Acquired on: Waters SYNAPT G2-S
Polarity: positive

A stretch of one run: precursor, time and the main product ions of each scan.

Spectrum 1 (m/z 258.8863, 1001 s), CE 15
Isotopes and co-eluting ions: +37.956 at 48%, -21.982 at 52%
|m/z|intensity|
|-----|-----|
|109.0737|26.6|
|110.0669|56.5|
|113.9113|34.9|
|127.8660|29.9|
|128.8727|100.0|
|128.9820|38.2|
|129.8787|51.5|
|130.8808|64.8|
|144.8664|49.9|
|157.8965|41.6|
|158.9789|38.2|
|160.1197|36.6|
|170.8691|34.9|
|172.8577|29.1|
|172.8630|74.6|
|190.8719|44.9|
|200.8251|29.9|
|222.9289|28.2|

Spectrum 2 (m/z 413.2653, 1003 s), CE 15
|m/z|intensity|
|-----|-----|
|187.8300|48.6|
|204.8331|99.2|
|214.8420|37.2|
|245.7797|38.2|
|259.7610|41.4|
|260.7630|48.0|
|261.7731|56.0|
|265.8055|100.0|
|266.0600|42.9|
|266.8093|62.0|
|267.8043|40.1|
|269.8176|54.3|
|283.8200|83.0|
|304.7588|44.6|
|310.0752|44.8|
|327.8102|56.7|
|355.7997|60.1|
|413.2630|58.4|

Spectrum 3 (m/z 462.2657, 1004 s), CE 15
|m/z|intensity|
|-----|-----|
|105.0726|51.4|
|126.0211|62.8|
|157.0997|48.1|
|183.1198|100.0|
|185.1336|83.1|
|199.1470|37.2|
|205.1553|42.6|
|213.1615|39.4|
|230.8857|48.1|
|237.1714|47.0|
|258.8252|47.0|
|272.7964|38.3|
|292.9759|55.8|
|343.7547|37.2|
|351.3811|40.4|
|378.7710|47.0|
|378.9512|72.1|
|393.8226|40.4|

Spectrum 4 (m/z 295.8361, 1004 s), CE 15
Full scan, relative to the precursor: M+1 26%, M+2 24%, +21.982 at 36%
|m/z|intensity|
|-----|-----|
|104.9496|48.9|
|123.8893|91.1|
|127.8604|42.2|
|129.8813|37.8|
|171.8624|62.2|
|173.8646|42.2|
|182.0426|44.4|
|189.8677|100.0|
|190.8568|48.9|
|190.8684|51.1|
|191.8422|46.7|
|192.8849|80.0|
|204.8330|82.2|
|211.8838|48.9|
|215.9050|62.2|
|219.8450|71.1|
|233.0151|48.9|
|233.8541|60.0|

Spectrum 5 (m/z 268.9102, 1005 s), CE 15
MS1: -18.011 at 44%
|m/z|intensity|
|-----|-----|
|112.9010|88.9|
|134.8946|100.0|
|138.8848|51.1|
|157.8909|44.4|
|182.8708|44.4|
|184.8602|35.5|
|184.9373|48.9|
|185.8871|42.2|
|191.8975|44.4|
|192.8668|35.5|
|192.8841|57.8|
|196.9401|55.6|
|198.9265|48.9|
|200.8887|71.1|
|205.8654|42.2|
|210.8407|42.2|
|210.8789|91.1|
|231.8364|68.9|

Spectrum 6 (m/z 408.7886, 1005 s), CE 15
|m/z|intensity|
|-----|-----|
|172.8604|100.0|
|204.8339|57.1|
|224.2227|50.4|
|245.8237|73.9|
|246.8057|54.9|
|260.7668|73.8|
|264.8078|78.7|
|274.7960|53.1|
|277.7709|68.3|
|299.1355|50.4|
|304.7651|43.7|
|310.7939|44.8|
|322.7711|66.1|
|330.2805|54.9|
|339.2893|40.3|
|351.7555|55.7|
|359.6688|41.4|
|397.3990|42.6|

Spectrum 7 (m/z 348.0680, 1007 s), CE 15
|m/z|intensity|
|-----|-----|
|112.8994|7.8|
|136.0635|24.4|
|137.0607|12.6|
|203.2205|7.6|
|204.8072|10.8|
|204.8336|100.0|
|205.8419|9.4|
|206.8375|13.3|
|222.8440|19.2|
|222.8638|10.6|
|235.8183|8.3|
|237.7947|8.0|
|247.8231|8.3|
|248.8321|21.3|
|256.8562|9.9|
|267.8407|8.5|
|289.3195|9.4|
|293.8334|7.8|

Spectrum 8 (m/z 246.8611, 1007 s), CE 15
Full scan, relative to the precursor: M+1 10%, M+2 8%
|m/z|intensity|
|-----|-----|
|111.8951|44.8|
|118.0854|33.0|
|128.8727|40.4|
|131.9126|13.8|
|144.8662|13.8|
|145.0975|54.2|
|147.1144|19.3|
|149.9029|20.0|
|149.9081|15.5|
|150.9110|12.8|
|150.9183|25.7|
|152.0275|100.0|
|173.9487|38.5|
|180.8315|21.1|
|180.8550|13.8|
|186.9098|21.1|
|203.2064|19.3|

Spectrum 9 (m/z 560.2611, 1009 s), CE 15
|m/z|intensity|
|-----|-----|
|136.0611|12.0|
|174.0794|7.3|
|228.9819|4.2|
|338.6882|6.5|
|338.9001|4.4|
|347.8165|5.5|
|349.9128|4.4|
|368.1432|5.5|
|383.6904|5.2|
|394.7050|4.2|
|403.7328|4.9|
|427.7944|4.4|
|462.6908|6.4|
|471.6916|4.4|
|480.6626|4.2|
|491.7050|4.4|
|516.7601|4.6|
|560.2581|100.0|

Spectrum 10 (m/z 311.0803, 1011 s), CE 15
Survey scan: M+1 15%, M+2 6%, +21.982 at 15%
|m/z|intensity|
|-----|-----|
|118.1575|18.8|
|156.0786|19.1|
|187.8298|15.3|
|192.8698|12.9|
|194.8267|13.9|
|197.8921|13.6|
|204.8337|11.1|
|205.8438|18.8|
|209.8738|100.0|
|210.8783|13.3|
|211.8709|26.9|
|212.8673|11.1|
|227.8804|15.4|
|228.8860|13.2|
|229.8799|23.3|
|231.2805|24.4|
|251.8984|28.5|
|269.8335|12.9|

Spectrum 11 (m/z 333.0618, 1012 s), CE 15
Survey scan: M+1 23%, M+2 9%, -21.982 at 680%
|m/z|intensity|
|-----|-----|
|108.9733|38.0|
|132.9035|38.0|
|143.0864|36.7|
|186.1132|46.8|
|187.8341|77.5|
|189.8467|40.5|
|197.2364|100.0|
|204.8359|60.7|
|207.8570|46.8|
|208.9139|36.7|
|215.8582|49.4|
|229.7544|59.5|
|232.8359|39.2|
|233.8272|39.8|
|249.2874|46.8|
|249.8312|46.8|
|294.3193|51.9|
|295.9074|46.8|

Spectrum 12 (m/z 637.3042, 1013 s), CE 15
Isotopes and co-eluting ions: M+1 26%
|m/z|intensity|
|-----|-----|
|212.8832|55.8|
|214.9855|69.2|
|231.0452|73.1|
|238.8807|100.0|
|331.7335|65.4|
|414.6993|86.5|
|422.7676|84.6|
|432.8733|57.7|
|445.7217|57.7|
|454.7108|89.5|
|485.2446|63.5|
|504.0616|90.4|
|518.6299|59.6|
|527.6509|78.9|
|534.6994|69.2|
|571.6776|61.5|
|574.1876|69.2|
|584.9009|57.7|

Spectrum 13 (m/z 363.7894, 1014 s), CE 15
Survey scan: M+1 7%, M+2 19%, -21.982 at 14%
|m/z|intensity|
|-----|-----|
|135.0325|100.0|
|136.0640|73.4|
|186.9160|66.7|
|191.8365|50.0|
|191.8516|52.4|
|202.2364|76.2|
|205.8024|71.4|
|207.8842|95.2|
|213.8633|85.7|
|224.1215|61.9|
|228.8096|81.0|
|229.8753|71.4|
|238.8202|81.0|
|242.8288|59.5|
|249.8386|92.9|
|267.7958|59.5|
|323.8151|59.5|
|356.2215|81.0|

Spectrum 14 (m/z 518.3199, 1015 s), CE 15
|m/z|intensity|
|-----|-----|
|104.1072|36.2|
|120.9654|23.9|
|137.1319|24.6|
|156.8870|22.3|
|217.7764|26.2|
|250.0354|23.9|
|303.7907|31.6|
|307.7621|20.0|
|312.8346|30.8|
|313.2780|27.0|
|344.8011|20.8|
|362.1187|47.7|
|384.8330|27.7|
|389.7187|27.0|
|416.6521|23.1|
|443.7297|22.3|
|459.2546|100.0|
|469.6604|22.3|

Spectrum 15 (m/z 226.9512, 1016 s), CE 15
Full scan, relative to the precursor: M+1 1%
|m/z|intensity|
|-----|-----|
|156.8890|75.0|
|172.5673|100.0|
|206.8236|91.1|

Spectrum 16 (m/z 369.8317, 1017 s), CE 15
|m/z|intensity|
|-----|-----|
|124.8973|67.3|
|154.8472|53.1|
|168.8680|49.0|
|173.8575|77.5|
|198.8837|49.0|
|204.8357|53.1|
|204.9158|49.0|
|206.9030|51.0|
|221.8631|57.1|
|233.8409|73.5|
|237.8371|79.6|
|247.7644|81.6|
|249.8364|69.4|
|256.3101|100.0|
|284.8002|63.3|
|284.8887|87.7|
|295.9875|59.2|
|311.8326|71.4|

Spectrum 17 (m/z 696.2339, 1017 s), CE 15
|m/z|intensity|
|-----|-----|
|138.0118|5.6|
|140.9871|6.4|
|158.9666|7.0|
|247.1153|7.0|
|309.9478|11.6|
|328.7616|5.0|
|330.7831|6.0|
|412.7470|7.4|
|484.6959|8.6|
|526.7529|5.2|
|540.2005|5.4|
|560.2489|29.9|
|560.2649|100.0|
|561.2611|37.0|
|562.2742|8.2|
|628.2524|14.4|
|694.6100|6.2|
|696.2289|16.7|

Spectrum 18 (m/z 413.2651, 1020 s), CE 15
|m/z|intensity|
|-----|-----|
|162.9299|25.0|
|204.8279|22.8|
|205.8401|27.8|
|222.8389|47.8|
|243.1098|25.0|
|260.7725|67.8|
|261.7655|25.7|
|264.8125|37.1|
|265.8048|100.0|
|265.8118|92.7|
|283.8179|23.5|
|299.8042|22.8|
|304.7695|38.5|
|309.7970|34.3|
|326.8004|30.0|
|327.8091|49.9|
|329.7882|25.0|
|355.8047|32.8|

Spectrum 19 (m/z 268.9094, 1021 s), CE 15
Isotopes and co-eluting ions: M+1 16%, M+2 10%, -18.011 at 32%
|m/z|intensity|
|-----|-----|
|107.0855|33.3|
|123.0297|23.2|
|171.8617|98.5|
|180.8717|23.2|
|182.8745|71.0|
|202.8745|20.3|
|206.9016|24.6|
|209.8773|100.0|
|210.0425|21.7|
|210.8727|36.2|
|210.8857|34.8|
|232.8926|26.1|
|241.0705|62.3|
|250.9029|21.7|

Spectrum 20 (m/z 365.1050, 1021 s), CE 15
|m/z|intensity|
|-----|-----|
|180.0834|45.5|
|187.8120|49.1|
|187.8405|45.5|
|187.8518|49.1|
|211.8417|65.5|
|214.9256|56.3|
|231.8698|83.6|
|232.9784|56.3|
|233.8374|50.9|
|236.9244|41.8|
|246.8133|50.9|
|250.8244|50.9|
|271.7948|49.1|
|271.9546|47.3|
|272.8456|49.1|
|309.8016|41.8|
|320.7974|100.0|
|330.3981|56.3|

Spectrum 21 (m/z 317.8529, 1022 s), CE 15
|m/z|intensity|
|-----|-----|
|111.8687|38.2|
|116.9411|43.8|
|152.8849|61.5|
|170.1328|76.9|
|171.8590|48.1|
|172.9281|36.5|
|174.8831|53.9|
|190.8271|36.5|
|190.8795|100.0|
|198.8807|36.5|
|216.7978|53.9|
|216.8300|42.3|
|232.8546|51.9|
|235.2465|55.8|
|245.3061|57.7|
|250.9327|38.4|
|284.9294|44.2|
|298.8408|44.2|

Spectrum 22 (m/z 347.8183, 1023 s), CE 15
|m/z|intensity|
|-----|-----|
|101.0386|13.7|
|119.0349|20.5|
|127.8648|12.7|
|136.0627|66.5|
|137.0644|11.4|
|156.8903|15.3|
|204.8334|100.0|
|206.8326|12.0|
|209.0905|13.7|
|222.8400|12.6|
|225.8109|11.4|
|248.8290|28.2|
|256.8476|11.4|
|266.8324|45.3|
|289.8393|14.0|
|302.8171|11.7|
|306.1542|14.0|
|345.9727|14.0|

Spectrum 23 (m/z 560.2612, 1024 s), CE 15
|m/z|intensity|
|-----|-----|
|136.0641|7.8|
|277.1100|5.1|
|295.8109|4.3|
|306.7791|4.0|
|368.6915|7.5|
|396.6851|6.3|
|396.7981|5.9|
|407.8577|4.1|
|418.3588|6.3|
|447.7783|5.1|
|455.7046|4.0|
|459.6705|4.6|
|515.7464|5.5|
|531.2229|5.9|
|542.0816|4.6|
|542.2566|11.3|
|560.2552|100.0|
|560.2675|25.3|

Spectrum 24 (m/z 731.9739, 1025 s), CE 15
|m/z|intensity|
|-----|-----|
|305.9699|35.6|
|324.8288|28.7|
|476.9206|49.4|
|515.6813|27.6|
|520.7916|35.6|
|560.6687|44.8|
|570.3195|100.0|
|581.6069|32.2|
|582.7197|29.9|
|584.2244|33.3|
|585.7537|33.3|
|602.6374|31.0|
|606.5461|37.9|
|665.1489|28.7|
|670.0681|36.8|
|681.1794|27.6|
|685.1064|29.9|
|698.7014|34.5|

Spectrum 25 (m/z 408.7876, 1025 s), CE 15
|m/z|intensity|
|-----|-----|
|204.8193|34.6|
|208.8391|45.8|
|232.0385|39.6|
|245.8445|37.1|
|246.8125|42.4|
|250.2859|44.6|
|252.0237|39.6|
|252.8575|44.6|
|260.7661|42.1|
|265.8085|55.7|
|266.8162|44.6|
|278.7910|65.6|
|279.3028|91.6|
|298.7993|35.9|
|318.7937|90.3|
|326.8004|100.0|
|326.8086|43.0|
|327.8061|45.8|

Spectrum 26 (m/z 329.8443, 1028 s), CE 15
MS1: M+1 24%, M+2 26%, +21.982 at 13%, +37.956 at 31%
|m/z|intensity|
|-----|-----|
|132.9016|31.6|
|134.0145|24.9|
|140.9156|35.0|
|148.0594|23.7|
|194.8830|27.1|
|196.0120|33.9|
|198.8030|38.4|
|204.8339|36.2|
|208.8843|25.8|
|218.8590|24.9|
|218.8718|27.1|
|224.0812|26.0|
|232.8301|79.4|
|248.8256|42.9|
|249.8327|100.0|
|253.7308|33.9|
|258.8847|25.9|
|287.7986|39.5|

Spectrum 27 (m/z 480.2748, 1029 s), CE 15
|m/z|intensity|
|-----|-----|
|123.1150|52.4|
|129.0700|63.5|
|151.0036|46.0|
|159.1159|100.0|
|171.1118|58.7|
|175.1170|49.2|
|193.0917|68.3|
|213.1716|63.5|
|239.1817|49.2|
|240.8540|54.0|
|255.8566|57.1|
|293.2267|57.1|
|295.7944|71.4|
|310.8076|51.6|
|341.3084|63.5|
|349.0325|66.7|
|355.2693|54.0|
|396.7738|52.4|

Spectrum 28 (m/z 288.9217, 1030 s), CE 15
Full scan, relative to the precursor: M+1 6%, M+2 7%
|m/z|intensity|
|-----|-----|
|128.8683|42.0|
|128.8734|37.7|
|129.8848|27.6|
|130.0491|34.9|
|130.8867|24.6|
|133.9056|27.7|
|162.8802|29.2|
|186.9012|40.0|
|190.2353|26.1|
|203.8640|36.9|
|210.8950|24.6|
|215.8461|24.6|
|218.8932|33.8|
|227.9077|100.0|
|228.8532|26.1|
|246.0954|60.0|
|246.8932|24.6|
|260.9388|29.2|

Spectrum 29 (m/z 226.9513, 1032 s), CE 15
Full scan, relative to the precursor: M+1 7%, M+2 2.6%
|m/z|intensity|
|-----|-----|
|179.8595|100.0|
|188.5049|100.0|
|210.5739|100.0|
|224.6617|100.0|

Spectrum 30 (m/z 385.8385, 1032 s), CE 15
|m/z|intensity|
|-----|-----|
|156.8876|60.4|
|212.8219|53.5|
|218.8980|55.2|
|246.8881|50.0|
|248.8295|77.6|
|254.8391|75.9|
|260.1671|100.0|
|276.7541|63.8|
|281.7985|70.7|
|283.8534|48.3|
|293.8256|46.6|
|301.3127|68.9|
|308.7944|56.9|
|329.8033|58.6|
|346.3060|50.0|
|352.7392|48.3|
|353.1664|48.3|
|353.7868|60.4|

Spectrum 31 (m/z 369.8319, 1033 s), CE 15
|m/z|intensity|
|-----|-----|
|106.0743|57.4|
|121.0548|100.0|
|136.0639|84.4|
|140.9170|62.2|
|210.8332|73.7|
|229.7971|53.3|
|251.8266|66.7|
|258.8524|55.6|
|267.3059|62.2|
|276.3137|80.0|
|279.8427|60.0|
|280.2962|62.2|
|286.8379|80.0|
|293.8237|71.1|
|294.8291|73.3|
|310.8115|57.8|
|330.8073|68.9|
|334.7708|84.4|

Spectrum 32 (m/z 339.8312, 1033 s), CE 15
|m/z|intensity|
|-----|-----|
|132.9741|35.5|
|162.9145|25.6|
|171.8590|36.7|
|180.9149|27.8|
|187.8440|23.3|
|188.8575|100.0|
|190.8389|30.5|
|192.8303|30.0|
|205.8441|52.0|
|205.8723|40.0|
|207.8615|22.2|
|233.8370|50.0|
|235.8435|22.1|
|264.8015|41.1|
|265.7979|25.6|
|276.8237|41.1|
|282.8338|26.7|
|301.8519|27.8|

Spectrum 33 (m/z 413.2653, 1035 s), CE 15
|m/z|intensity|
|-----|-----|
|213.8331|43.0|
|222.8415|38.1|
|243.7832|34.2|
|264.7996|38.1|
|265.8050|100.0|
|265.8120|48.7|
|267.8041|58.6|
|287.7544|41.1|
|293.7984|49.9|
|302.1466|57.5|
|308.7714|35.2|
|319.8144|33.2|
|327.8055|35.4|
|333.7912|45.0|
|353.7236|74.3|
|355.8048|64.5|
|368.7605|41.9|
|399.4800|33.2|

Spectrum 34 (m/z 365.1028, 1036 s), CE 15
|m/z|intensity|
|-----|-----|
|109.9668|36.8|
|154.9072|35.6|
|156.8945|100.0|
|168.8891|29.9|
|171.8604|54.0|
|185.8695|56.3|
|187.8171|32.2|
|203.8181|32.2|
|204.8332|47.1|
|229.8074|37.9|
|247.8573|31.0|
|250.8324|42.5|
|267.7969|34.5|
|289.8383|62.1|
|292.0639|55.2|
|301.8481|40.2|
|305.8275|35.6|
|359.1700|29.9|

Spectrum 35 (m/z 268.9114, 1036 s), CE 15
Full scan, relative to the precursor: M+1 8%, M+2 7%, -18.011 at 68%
|m/z|intensity|
|-----|-----|
|138.9126|71.4|
|141.0727|93.6|
|150.9160|85.7|
|198.9311|100.0|
|209.8764|90.5|

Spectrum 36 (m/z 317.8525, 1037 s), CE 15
|m/z|intensity|
|-----|-----|
|116.9296|31.9|
|128.8714|31.9|
|155.0831|55.3|
|162.8774|31.9|
|180.0845|36.2|
|180.0971|51.1|
|184.8862|31.9|
|188.8603|51.1|
|190.0707|36.2|
|191.8277|40.4|
|195.8713|34.0|
|199.8843|36.2|
|206.8255|63.8|
|213.8600|38.3|
|234.8667|100.0|
|248.0791|46.8|
|254.8508|72.4|
|260.9955|44.7|

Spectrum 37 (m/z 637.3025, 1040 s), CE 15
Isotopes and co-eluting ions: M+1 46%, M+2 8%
|m/z|intensity|
|-----|-----|
|155.0273|45.1|
|252.9541|37.8|
|287.0859|31.7|
|428.6826|40.2|
|429.0381|31.7|
|464.6712|40.2|
|536.6784|39.0|
|537.7717|43.9|
|538.1636|39.0|
|548.7370|36.6|
|555.1691|43.9|
|568.6922|35.4|
|570.3277|46.3|
|577.1790|45.1|
|591.2008|52.4|
|592.1906|79.1|
|592.7067|100.0|
|593.7267|57.3|

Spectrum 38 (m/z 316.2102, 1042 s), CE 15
|m/z|intensity|
|-----|-----|
|111.9819|47.2|
|118.0192|47.9|
|132.9173|33.3|
|155.8666|39.6|
|172.8602|33.3|
|191.8363|54.2|
|193.1037|41.7|
|201.8689|100.0|
|223.0067|47.9|
|228.8358|35.4|
|238.8536|37.5|
|256.8192|37.5|
|261.8645|45.6|
|269.7891|54.2|
|270.8708|37.5|
|282.8561|60.4|
|286.7876|39.6|
|302.8061|56.2|

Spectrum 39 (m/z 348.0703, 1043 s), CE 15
|m/z|intensity|
|-----|-----|
|112.8974|7.2|
|136.0628|90.5|
|156.8805|9.4|
|200.9044|6.9|
|202.8346|6.9|
|204.8354|100.0|
|205.8330|20.6|
|211.8493|9.4|
|229.8618|9.2|
|248.8336|7.4|
|249.8418|9.2|
|260.7318|8.9|
|265.8302|14.6|
|266.8332|21.8|
|274.7966|10.3|
|307.1375|7.4|
|307.9609|7.7|
|311.8376|7.4|

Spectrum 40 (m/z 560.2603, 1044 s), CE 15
|m/z|intensity|
|-----|-----|
|316.8071|5.6|
|322.7662|4.8|
|325.2809|4.3|
|330.8504|5.3|
|331.8413|4.1|
|339.3415|4.8|
|357.8109|6.6|
|361.9654|4.1|
|378.7893|7.4|
|422.8181|4.0|
|427.7751|6.1|
|447.7625|5.6|
|468.7489|5.4|
|469.5639|4.0|
|482.6912|4.3|
|525.2530|5.8|
|541.2317|4.1|
|560.2591|100.0|

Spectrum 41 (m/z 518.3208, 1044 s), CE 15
|m/z|intensity|
|-----|-----|
|124.9989|35.7|
|180.8907|43.7|
|184.0742|53.3|
|287.8895|67.9|
|313.2706|49.5|
|316.0968|32.2|
|327.7768|29.9|
|328.7904|29.9|
|341.8030|38.0|
|342.8104|38.0|
|361.8232|29.9|
|384.7983|36.8|
|391.8504|32.2|
|423.1915|38.0|
|459.2472|100.0|
|461.2458|36.8|
|461.7383|31.1|
|485.2429|41.4|

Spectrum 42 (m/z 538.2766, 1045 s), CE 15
|m/z|intensity|
|-----|-----|
|148.0037|47.3|
|201.0590|92.7|
|209.0714|61.8|
|213.0193|63.6|
|288.8789|54.5|
|294.8196|56.3|
|317.7182|49.1|
|340.8070|56.3|
|360.2360|61.8|
|395.2549|81.8|
|413.2717|88.3|
|439.9174|100.0|
|447.7201|52.7|
|475.9466|60.0|
|484.2532|87.3|
|485.2444|56.3|
|502.2648|96.4|
|503.2547|87.3|

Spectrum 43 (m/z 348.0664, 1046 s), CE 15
|m/z|intensity|
|-----|-----|
|119.0345|10.2|
|119.0402|27.1|
|136.0627|73.2|
|157.8882|7.8|
|174.9006|11.9|
|202.8417|22.2|
|204.8337|100.0|
|228.8214|16.2|
|236.0147|9.4|
|249.8372|12.9|
|251.8258|10.8|
|266.8335|19.4|
|267.8421|10.7|
|277.3475|13.2|
|288.8382|10.2|
|289.8340|10.5|
|304.8513|8.6|
|305.8816|10.5|

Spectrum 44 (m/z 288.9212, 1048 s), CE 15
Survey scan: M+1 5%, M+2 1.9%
|m/z|intensity|
|-----|-----|
|113.8713|29.6|
|157.8968|33.3|
|162.8768|29.6|
|172.8641|61.1|
|190.1388|81.5|
|192.8697|100.0|
|194.0250|33.3|
|195.9201|87.1|
|210.8769|38.9|
|212.0326|37.0|
|212.8704|83.3|
|219.0647|61.1|
|232.8298|53.7|
|233.1505|48.1|
|233.1927|44.4|
|233.8405|29.6|
|246.8225|27.8|
|247.7625|72.2|

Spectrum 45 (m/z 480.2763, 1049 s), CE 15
|m/z|intensity|
|-----|-----|
|105.0727|88.2|
|126.0231|72.6|
|128.0266|82.4|
|136.0651|62.7|
|140.0700|86.3|
|147.1237|74.5|
|162.1369|62.7|
|171.1209|66.7|
|190.8714|100.0|
|226.0067|90.2|
|227.1441|96.1|
|241.1932|58.8|
|255.8063|72.6|
|345.8490|72.6|
|370.8288|78.4|
|376.7783|68.6|
|400.7930|72.6|
|439.7286|80.4|

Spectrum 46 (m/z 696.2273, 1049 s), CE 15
|m/z|intensity|
|-----|-----|
|107.0628|6.9|
|334.8491|7.9|
|344.8828|6.9|
|399.1486|15.5|
|430.1215|6.9|
|449.7132|12.4|
|462.3354|7.9|
|515.7408|8.4|
|546.1290|8.4|
|560.2574|100.0|
|560.2744|23.6|
|561.2644|42.1|
|562.1141|8.4|
|577.8994|8.9|
|581.2322|9.1|
|600.6027|15.2|
|613.1224|8.9|
|647.5197|9.6|

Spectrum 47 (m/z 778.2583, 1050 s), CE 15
|m/z|intensity|
|-----|-----|
|174.0173|100.0|
|355.9771|81.0|
|402.7979|57.2|
|437.8789|61.9|
|445.7620|69.1|
|473.9563|90.5|
|495.0891|95.3|
|558.2380|64.3|
|576.2218|76.2|
|579.5871|71.5|
|597.6708|95.3|
|605.7012|57.2|
|613.6067|71.5|
|636.6158|52.4|
|688.6982|78.6|
|695.4868|66.7|
|700.8405|59.6|
|758.8487|52.4|

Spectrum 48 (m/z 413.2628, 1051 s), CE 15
|m/z|intensity|
|-----|-----|
|162.9381|54.0|
|173.8119|54.0|
|204.8312|33.7|
|249.8180|44.9|
|264.8014|42.7|
|265.8085|100.0|
|267.8040|40.6|
|267.8111|33.4|
|268.8351|39.3|
|269.8038|34.8|
|281.8223|67.4|
|296.6741|71.9|
|341.8139|37.1|
|341.8284|49.4|
|349.8207|39.3|
|355.8037|36.0|
|390.7233|33.7|
|413.2607|68.6|

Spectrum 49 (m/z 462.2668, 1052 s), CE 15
|m/z|intensity|
|-----|-----|
|131.0778|35.6|
|133.1028|45.8|
|143.0874|29.6|
|162.0776|56.8|
|164.9218|33.9|
|185.1326|91.3|
|199.1515|35.6|
|260.0921|29.6|
|304.8322|34.8|
|306.7513|37.4|
|319.2402|44.3|
|337.2485|100.0|
|342.7732|32.2|
|343.7859|46.2|
|355.8106|45.2|
|394.0209|30.4|
|427.7283|31.3|
|462.2697|46.9|

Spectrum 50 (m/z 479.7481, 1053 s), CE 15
|m/z|intensity|
|-----|-----|
|105.1330|52.1|
|126.0218|100.0|
|142.9479|52.1|
|143.0850|59.6|
|147.1149|72.6|
|183.1118|54.4|
|196.1210|61.5|
|199.0730|54.0|
|217.8101|59.6|
|247.8229|54.0|
|263.1794|60.4|
|263.9049|59.6|
|325.2536|76.4|
|329.7503|68.9|
|354.8319|55.9|
|367.8676|72.6|
|412.7985|57.7|
|416.7666|89.4|

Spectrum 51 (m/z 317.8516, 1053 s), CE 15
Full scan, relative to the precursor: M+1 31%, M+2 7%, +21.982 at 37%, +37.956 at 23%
|m/z|intensity|
|-----|-----|
|138.9612|46.7|
|142.9115|100.0|
|149.9055|60.0|
|163.0764|46.7|
|172.8588|46.7|
|190.9056|63.3|
|206.8202|53.3|
|212.9216|73.3|
|215.8679|80.0|
|221.8369|59.9|
|223.1442|66.3|
|235.8225|66.7|
|238.8865|66.7|
|252.8490|76.7|
|253.9883|63.3|
|254.8729|63.3|
|267.0248|73.3|
|282.2767|70.0|

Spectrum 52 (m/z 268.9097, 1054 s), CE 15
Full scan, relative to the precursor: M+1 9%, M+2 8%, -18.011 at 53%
|m/z|intensity|
|-----|-----|
|126.9715|40.4|
|152.8972|42.6|
|167.9164|40.4|
|171.8602|29.8|
|183.7767|100.0|
|186.9141|91.5|
|188.9123|31.9|
|192.8845|40.4|
|198.9301|40.4|
|231.9507|55.3|

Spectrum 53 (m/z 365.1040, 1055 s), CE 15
|m/z|intensity|
|-----|-----|
|133.1253|38.9|
|136.9035|50.0|
|194.1518|38.9|
|198.8369|36.9|
|208.7584|55.6|
|208.8405|51.9|
|230.8391|40.7|
|232.8718|42.6|
|236.8817|40.7|
|276.8084|100.0|
|279.8646|48.1|
|282.3104|40.7|
|287.8437|38.9|
|289.8372|70.8|
|289.8680|83.3|
|302.3151|57.4|
|325.8658|38.9|
|365.1073|85.2|

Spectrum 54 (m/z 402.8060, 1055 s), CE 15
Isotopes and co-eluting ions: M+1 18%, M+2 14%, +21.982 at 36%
|m/z|intensity|
|-----|-----|
|126.8751|38.7|
|174.1558|32.5|
|191.9225|40.0|
|194.8797|32.5|
|198.8339|33.7|
|233.8643|30.0|
|239.8239|30.0|
|250.9174|100.0|
|258.9526|41.3|
|266.7788|30.0|
|287.9521|36.3|
|294.8024|42.5|
|295.8507|31.2|
|296.7994|31.2|
|327.7935|46.2|
|327.8125|52.5|
|340.7586|35.0|
|361.9029|67.5|

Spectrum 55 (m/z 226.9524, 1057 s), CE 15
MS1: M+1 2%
|m/z|intensity|
|-----|-----|
|114.9197|100.0|
|132.9059|95.5|
|150.9160|80.1|
|154.8908|68.2|

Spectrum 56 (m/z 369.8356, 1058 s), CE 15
|m/z|intensity|
|-----|-----|
|105.0727|29.0|
|148.9091|29.3|
|211.8543|29.3|
|217.8306|32.9|
|245.8109|28.1|
|248.3052|100.0|
|250.8667|40.2|
|264.8330|29.3|
|266.7957|43.2|
|268.8315|35.4|
|293.8257|29.3|
|298.8051|35.4|
|299.3188|28.1|
|304.8293|43.9|
|311.0878|29.3|
|313.8302|34.2|
|333.7828|29.3|
|355.2598|73.2|

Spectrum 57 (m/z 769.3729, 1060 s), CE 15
|m/z|intensity|
|-----|-----|
|225.0401|100.0|
|324.9025|51.6|
|387.8244|40.6|
|433.8684|35.9|
|487.7122|37.5|
|496.9872|96.9|
|584.2196|46.9|
|589.1417|37.5|
|597.6351|39.1|
|604.2755|50.0|
|605.7011|32.8|
|637.6749|46.9|
|648.6270|39.1|
|662.2006|46.9|
|666.2451|32.8|
|674.6555|60.9|
|676.7540|42.2|
|701.7369|34.4|

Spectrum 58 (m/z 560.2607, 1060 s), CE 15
|m/z|intensity|
|-----|-----|
|136.0657|5.4|
|240.8946|6.0|
|340.8362|4.7|
|341.2961|4.5|
|372.7878|7.1|
|376.7809|4.7|
|391.8072|4.4|
|404.7465|4.2|
|412.1549|5.3|
|424.3083|9.2|
|432.8751|4.2|
|440.2252|6.0|
|448.7336|4.2|
|482.7298|6.0|
|488.7861|4.2|
|537.0807|4.8|
|542.6286|5.5|
|560.2637|100.0|

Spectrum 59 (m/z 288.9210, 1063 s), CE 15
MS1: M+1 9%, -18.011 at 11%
|m/z|intensity|
|-----|-----|
|128.8555|27.3|
|128.8731|32.9|
|144.9300|32.9|
|162.8363|30.1|
|168.9233|30.1|
|178.8038|38.4|
|186.2113|75.3|
|193.9003|27.4|
|202.0806|41.1|
|211.8568|27.4|
|211.8671|41.1|
|213.8274|23.3|
|223.8338|37.0|
|225.8457|28.8|
|247.8726|35.6|
|261.9893|100.0|
|264.8331|32.9|
|276.9038|28.8|

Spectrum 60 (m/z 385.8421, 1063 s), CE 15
|m/z|intensity|
|-----|-----|
|121.9811|100.0|
|206.8236|29.0|
|212.8703|25.8|
|214.8582|40.9|
|254.8414|37.6|
|255.8457|41.9|
|256.8455|32.3|
|257.9735|35.5|
|263.8085|39.8|
|275.8353|34.4|
|276.8273|30.1|
|277.8326|53.8|
|280.8510|31.2|
|288.8828|25.8|
|322.7690|58.1|
|329.8256|41.9|
|367.8344|35.5|
|369.8157|38.7|

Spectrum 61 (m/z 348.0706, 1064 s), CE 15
|m/z|intensity|
|-----|-----|
|136.0611|100.0|
|136.0660|17.0|
|171.8520|12.3|
|189.9895|14.6|
|191.1606|14.2|
|191.8709|14.6|
|204.8320|50.7|
|204.8380|80.5|
|205.2174|12.8|
|205.8340|15.1|
|210.1370|12.3|
|213.8346|15.1|
|222.8425|16.0|
|266.7892|13.7|
|266.8345|76.8|
|284.8407|16.5|
|289.8426|18.3|
|293.8251|21.9|

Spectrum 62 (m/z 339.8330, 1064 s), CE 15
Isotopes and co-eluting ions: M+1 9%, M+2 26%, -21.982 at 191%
|m/z|intensity|
|-----|-----|
|125.0975|50.0|
|143.8817|34.5|
|152.9616|31.0|
|188.9355|51.7|
|189.8396|57.0|
|191.9987|31.0|
|212.8252|51.7|
|216.8345|44.8|
|233.8313|65.5|
|250.8251|37.9|
|250.8390|39.6|
|252.8533|50.0|
|260.8169|100.0|
|263.3153|44.8|
|276.9787|31.0|
|282.8325|32.8|
|306.8579|34.5|
|312.0519|48.3|

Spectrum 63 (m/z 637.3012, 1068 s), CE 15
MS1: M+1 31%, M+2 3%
|m/z|intensity|
|-----|-----|
|162.0229|66.1|
|191.8226|69.6|
|279.0553|57.1|
|329.0546|55.4|
|329.0988|100.0|
|359.2088|71.4|
|400.9454|60.7|
|416.7643|46.4|
|417.4471|55.4|
|454.7492|46.4|
|462.7256|46.4|
|489.6641|57.1|
|506.2306|64.3|
|525.7468|76.8|
|526.7685|55.4|
|538.6305|55.4|
|540.7388|66.1|
|620.6288|73.2|

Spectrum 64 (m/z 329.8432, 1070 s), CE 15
|m/z|intensity|
|-----|-----|
|135.0080|45.5|
|151.9164|50.6|
|162.9383|58.2|
|176.9646|67.3|
|188.8281|67.3|
|206.9185|87.3|
|207.8458|41.8|
|213.8475|46.4|
|217.8447|76.4|
|218.8448|38.2|
|220.8972|38.2|
|249.8294|100.0|
|258.8882|54.5|
|274.8594|58.2|
|281.8353|47.3|
|291.8510|45.5|
|293.8257|36.4|
|316.0759|38.2|

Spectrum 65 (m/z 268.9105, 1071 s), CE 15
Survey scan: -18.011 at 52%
|m/z|intensity|
|-----|-----|
|115.9944|77.5|
|149.8530|69.4|
|171.8576|75.5|
|179.9250|52.8|
|184.8614|28.6|
|189.8695|40.8|
|191.8620|36.7|
|196.9362|38.8|
|210.8843|100.0|
|213.9264|40.8|
|242.7764|36.7|
|254.9471|67.3|
|265.8940|73.5|

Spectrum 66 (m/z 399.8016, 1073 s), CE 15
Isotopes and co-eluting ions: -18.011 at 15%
|m/z|intensity|
|-----|-----|
|128.9549|34.7|
|136.0894|27.9|
|190.8778|25.6|
|218.9522|55.8|
|219.8745|41.9|
|241.8471|26.7|
|249.8026|100.0|
|269.8322|44.2|
|273.8427|32.6|
|280.0219|62.8|
|280.8325|26.7|
|283.7978|30.2|
|294.8329|34.9|
|304.7981|36.0|
|317.3536|30.2|
|335.7739|44.2|
|335.8071|29.1|
|360.7097|46.5|

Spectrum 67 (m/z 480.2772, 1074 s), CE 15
|m/z|intensity|
|-----|-----|
|135.1173|44.7|
|140.9612|71.0|
|146.9871|55.1|
|233.7453|94.2|
|256.7318|43.5|
|256.8501|42.0|
|279.8344|47.8|
|286.3106|43.5|
|288.9474|58.0|
|295.2397|44.9|
|325.7334|56.5|
|333.7150|65.2|
|337.2580|100.0|
|345.8455|47.8|
|398.7332|47.8|
|409.7370|42.0|
|417.7445|73.9|
|418.7154|66.7|

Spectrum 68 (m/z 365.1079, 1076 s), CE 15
|m/z|intensity|
|-----|-----|
|105.0703|48.3|
|110.9904|48.3|
|112.0005|36.2|
|137.0979|63.8|
|145.0329|48.2|
|204.8313|48.3|
|211.0678|37.9|
|216.1142|44.8|
|219.0723|55.2|
|231.8398|37.9|
|232.8824|48.3|
|234.8355|55.2|
|239.1116|100.0|
|257.8061|37.9|
|292.9719|41.4|
|306.8120|55.2|
|307.9385|62.1|
|350.0421|46.6|

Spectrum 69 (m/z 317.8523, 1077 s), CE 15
|m/z|intensity|
|-----|-----|
|128.8933|53.2|
|132.8984|42.0|
|178.8652|53.2|
|180.8916|70.2|
|181.1171|38.3|
|202.0674|44.3|
|204.0794|42.2|
|207.8625|63.8|
|209.8708|59.6|
|212.8298|100.0|
|227.8710|34.0|
|253.8295|97.9|
|254.8774|53.2|
|259.2073|42.6|
|272.8273|34.0|
|274.8600|38.3|
|301.9083|76.6|
|314.1233|36.2|

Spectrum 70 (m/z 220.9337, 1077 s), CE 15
|m/z|intensity|
|-----|-----|
|130.5219|73.7|
|162.0974|100.0|
|174.8760|73.7|

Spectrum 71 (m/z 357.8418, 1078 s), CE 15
|m/z|intensity|
|-----|-----|
|153.9084|28.3|
|206.8990|100.0|
|206.9052|41.7|
|219.8460|30.6|
|224.9094|84.8|
|230.8956|29.4|
|244.8151|27.1|
|253.8247|29.4|
|254.8599|34.2|
|256.8470|55.3|
|266.8406|31.8|
|268.9014|35.3|
|280.7831|34.2|
|283.2656|67.1|
|285.8116|30.6|
|298.7874|28.3|
|298.8058|29.4|
|300.8464|35.3|

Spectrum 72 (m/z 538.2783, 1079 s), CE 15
|m/z|intensity|
|-----|-----|
|185.0358|50.7|
|233.0393|65.8|
|288.9181|63.0|
|289.1318|49.3|
|337.2582|64.4|
|338.8036|75.3|
|362.7883|46.6|
|408.7984|42.5|
|414.2695|53.4|
|414.7591|46.6|
|424.7890|49.3|
|473.6891|41.1|
|484.2484|100.0|
|502.2502|83.5|
|510.7036|46.6|
|520.2757|83.7|
|521.2729|65.8|
|538.2705|67.0|

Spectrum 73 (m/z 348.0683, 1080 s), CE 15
|m/z|intensity|
|-----|-----|
|136.0620|73.3|
|136.1174|18.2|
|164.9390|18.2|
|165.8864|18.2|
|202.8940|18.9|
|204.8299|39.9|
|204.8360|100.0|
|206.8297|41.9|
|211.8512|21.0|
|212.8225|21.0|
|213.8907|18.9|
|220.8323|25.9|
|249.8361|53.1|
|250.8300|27.2|
|266.8289|17.8|
|284.8641|31.4|
|302.8209|24.5|
|311.8396|36.3|

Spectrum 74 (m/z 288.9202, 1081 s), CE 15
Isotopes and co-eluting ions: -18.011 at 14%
|m/z|intensity|
|-----|-----|
|166.9408|30.3|
|187.8555|33.9|
|192.8623|25.0|
|194.8723|33.9|
|209.8836|57.1|
|229.8706|100.0|
|235.9298|55.4|
|246.0928|28.6|
|272.9640|33.9|
